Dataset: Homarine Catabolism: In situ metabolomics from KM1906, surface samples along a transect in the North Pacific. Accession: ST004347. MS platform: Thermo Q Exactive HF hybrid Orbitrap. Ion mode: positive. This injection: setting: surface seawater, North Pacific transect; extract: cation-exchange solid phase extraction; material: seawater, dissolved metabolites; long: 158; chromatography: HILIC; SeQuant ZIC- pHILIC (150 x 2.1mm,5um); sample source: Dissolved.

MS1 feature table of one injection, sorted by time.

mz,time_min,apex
176.139,7.50,3.2e4
138.066,7.50,2.8e4
288.013,7.50,2.6e4
62.073,7.50,2.6e4
99.092,7.50,2.1e4
214.984,7.50,1.8e4
196.080,7.50,1.6e4
161.096,7.51,6.0e4
342.107,7.51,3.1e4
177.063,7.51,2.3e4
324.217,7.53,2.5e4
420.332,7.53,2.5e4
136.062,7.54,3.5e4
355.369,7.54,3.4e4
126.066,7.54,2.8e4
116.053,7.54,2.7e4
140.082,7.54,2.2e4
120.091,7.56,7.2e4
133.134,7.56,4.3e4
183.161,7.56,2.8e4
313.176,7.56,2.4e4
251.985,7.56,2.3e4
208.170,7.56,2.2e4
354.052,7.57,6.0e4
142.080,7.57,4.9e4
126.092,7.57,1.9e4
155.054,7.59,3.9e4
467.119,7.59,2.7e4
168.158,7.59,2.7e4
340.348,7.59,2.2e4
209.013,7.59,1.9e4
102.067,7.59,1.8e4
182.153,7.59,1.8e4
126.075,7.59,1.8e4
243.207,7.59,1.7e4
425.267,7.59,1.7e4
127.075,7.59,1.6e4
258.963,7.61,3.3e4
242.046,7.61,2.8e4
414.951,7.61,2.6e4
159.157,7.61,2.4e4
430.058,7.62,4.0e4
157.097,7.62,2.3e4
360.181,7.62,2.1e4
136.076,7.62,1.9e4
92.071,7.62,1.7e4
304.248,7.62,1.6e4
186.149,7.64,1.8e4
170.154,7.64,1.7e4
71.069,7.64,1.6e4
178.107,7.64,1.5e4
199.169,7.65,2.7e4
165.139,7.65,2.1e4
126.128,7.65,2.0e4
212.165,7.65,1.8e4
371.327,7.65,1.7e4
240.952,7.67,4.3e4
117.111,7.67,1.6e4
90.111,7.67,1.6e4
157.170,7.68,2.4e4
324.934,7.68,1.7e4
222.113,7.68,1.6e4
208.181,7.68,1.5e4
142.080,7.70,4.5e4
343.154,7.70,1.8e4
170.118,7.70,1.5e4
303.948,7.71,1.7e4
213.094,7.71,1.6e4
158.118,7.73,3.0e4
708.513,7.73,2.1e4
244.264,7.73,1.8e4
132.077,7.73,1.7e4
284.295,7.73,1.5e4
128.107,7.74,1.7e4
107.086,7.76,1.7e4
138.137,7.77,5.8e4
445.165,7.77,2.2e4
151.097,7.77,1.8e4
188.948,7.77,1.7e4
278.212,7.77,1.5e4
231.134,7.79,2.6e4
174.113,7.79,2.2e4
196.081,7.79,2.1e4
356.280,7.79,1.9e4
469.939,7.79,1.7e4
219.973,7.79,1.6e4
228.232,7.81,4.6e4
141.034,7.81,3.6e4
188.128,7.81,1.8e4
124.040,7.81,1.6e4
183.149,7.82,1.7e4
82.066,7.82,1.6e4
137.130,7.84,1.7e4
114.067,7.84,1.6e4
318.028,7.85,2.4e4
155.118,7.85,2.0e4
295.058,7.85,1.9e4
129.077,7.85,1.8e4
230.065,7.85,1.6e4
186.197,7.87,1.9e4
126.092,7.88,1.5e4
93.138,7.90,5.4e4
191.139,7.90,3.4e4
262.144,7.90,1.7e4
181.123,7.90,1.5e4
111.044,7.92,6.8e4
282.134,7.92,2.1e4
184.889,7.92,1.6e4
338.870,7.93,1.6e4
115.047,7.95,2.9e4
158.081,7.95,2.7e4
252.025,7.95,1.9e4
340.042,7.96,1.5e4
268.155,7.96,1.5e4
140.034,7.98,2.6e4
202.108,7.98,1.6e4
68.050,7.99,2.0e4
169.123,7.99,1.9e4
273.254,7.99,1.6e4
274.911,7.99,1.5e4
324.217,8.01,2.0e4
160.097,8.01,2.0e4
402.885,8.01,1.7e4
264.160,8.01,1.6e4
230.098,8.02,2.2e4
159.077,8.04,2.5e4
162.985,8.04,2.4e4
213.094,8.04,1.9e4
241.004,8.04,1.9e4
134.064,8.04,1.8e4
212.033,8.06,5.0e4
109.040,8.06,3.4e4
252.080,8.06,2.3e4
340.349,8.06,2.1e4
203.956,8.06,1.9e4
239.128,8.06,1.8e4
251.985,8.06,1.5e4
145.986,8.07,1.9e4
203.103,8.07,1.8e4
178.108,8.09,2.5e4
218.212,8.09,1.6e4
316.285,8.09,1.6e4
89.060,8.09,1.6e4
366.373,8.09,1.5e4
85.052,8.10,5.2e4
96.056,8.10,5.2e4
96.045,8.10,5.2e4
69.045,8.10,4.5e4
123.056,8.10,4.1e4
120.056,8.10,3.9e4
107.061,8.10,3.0e4
369.135,8.10,2.7e4
113.046,8.10,2.7e4
378.863,8.10,2.7e4
148.112,8.10,2.4e4
73.040,8.10,1.9e4
150.128,8.10,1.8e4
121.029,8.10,1.6e4
71.050,8.10,1.5e4
136.076,8.10,1.5e4
265.177,8.12,6.8e4
84.056,8.12,2.7e4
144.081,8.12,2.2e4
110.061,8.12,2.0e4
97.065,8.12,1.9e4
122.072,8.12,1.8e4
135.067,8.12,1.8e4
73.066,8.13,2.6e4
84.081,8.13,2.1e4
289.249,8.13,1.9e4
126.075,8.13,1.6e4
155.107,8.13,1.6e4
75.094,8.15,2.3e4
86.036,8.15,2.0e4
153.077,8.15,1.7e4
80.949,8.15,1.7e4
168.946,8.17,5.6e4
97.051,8.17,2.1e4
125.082,8.17,2.0e4
71.069,8.17,1.8e4
210.930,8.17,1.6e4
151.097,8.17,1.5e4
170.154,8.17,1.5e4
106.066,8.18,2.4e4
356.989,8.18,2.1e4
280.900,8.18,1.9e4
171.186,8.18,1.8e4
159.157,8.18,1.8e4
469.939,8.18,1.6e4
208.170,8.18,1.5e4
336.326,8.20,6.6e4
158.986,8.20,6.3e4
172.133,8.20,1.7e4
447.348,8.20,1.5e4
319.055,8.21,2.4e4
154.086,8.21,2.0e4
225.135,8.21,1.7e4
162.907,8.21,1.6e4
335.979,8.23,4.0e4
382.131,8.23,2.5e4
